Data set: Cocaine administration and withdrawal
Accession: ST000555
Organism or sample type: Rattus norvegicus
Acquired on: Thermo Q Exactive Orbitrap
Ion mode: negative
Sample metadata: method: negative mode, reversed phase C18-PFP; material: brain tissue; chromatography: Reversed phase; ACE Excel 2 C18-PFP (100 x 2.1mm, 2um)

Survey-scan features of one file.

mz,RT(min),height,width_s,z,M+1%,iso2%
687.7,5.74,2.5e4,3,-,-,-
691.4,5.74,6.6e3,8,-,-,-
152.1,5.74,6.3e3,4,-,-,-
351.3,5.75,3.0e4,2,-,-,-
710.9,5.75,2.8e4,3,1,33,-
466.4,5.75,2.3e4,2,1,29,-
866.8,5.75,2.0e4,11,-,-,-
496.4,5.75,1.9e4,2,-,-,-
789.2,5.75,1.9e4,4,-,-,-
348.7,5.75,1.6e4,3,-,-,-
603.4,5.75,1.4e4,4,-,-,-
797.5,5.75,1.3e4,2,-,-,-
681.4,5.75,1.1e4,3,-,-,-
888.8,5.75,1.1e4,6,-,-,-
225.2,5.75,1.0e4,4,-,-,-
482.5,5.75,9.7e3,2,-,-,-
997.1,5.75,9.1e3,2,-,-,-
689.7,5.75,8.2e3,6,-,-,-
598.3,5.75,7.4e3,7,-,-,-
197.1,5.75,6.9e3,7,-,-,-
970.0,5.75,6.7e3,3,-,-,-
597.3,5.75,5.4e3,5,-,-,-
662.9,5.76,3.9e4,2,-,-,-
836.8,5.76,3.5e4,4,-,-,-
435.6,5.76,1.4e4,1,-,-,-
608.9,5.76,1.0e4,2,-,-,-
942.0,5.76,9.6e3,3,-,-,-
626.1,5.76,7.8e3,2,-,-,-
553.6,5.76,7.5e3,5,-,-,-
670.8,5.76,6.4e3,5,-,-,-
734.8,5.76,5.8e3,2,-,-,-
744.7,5.76,5.4e3,6,-,-,-
663.8,5.76,4.2e4,3,1,39,-
555.3,5.76,1.7e4,3,-,-,-
554.2,5.76,1.7e4,4,-,-,-
709.6,5.76,1.6e4,4,-,-,-
550.4,5.76,1.5e4,3,-,-,-
578.5,5.76,1.3e4,6,-,-,-
851.4,5.76,1.3e4,2,-,-,-
677.7,5.76,1.2e4,4,-,-,-
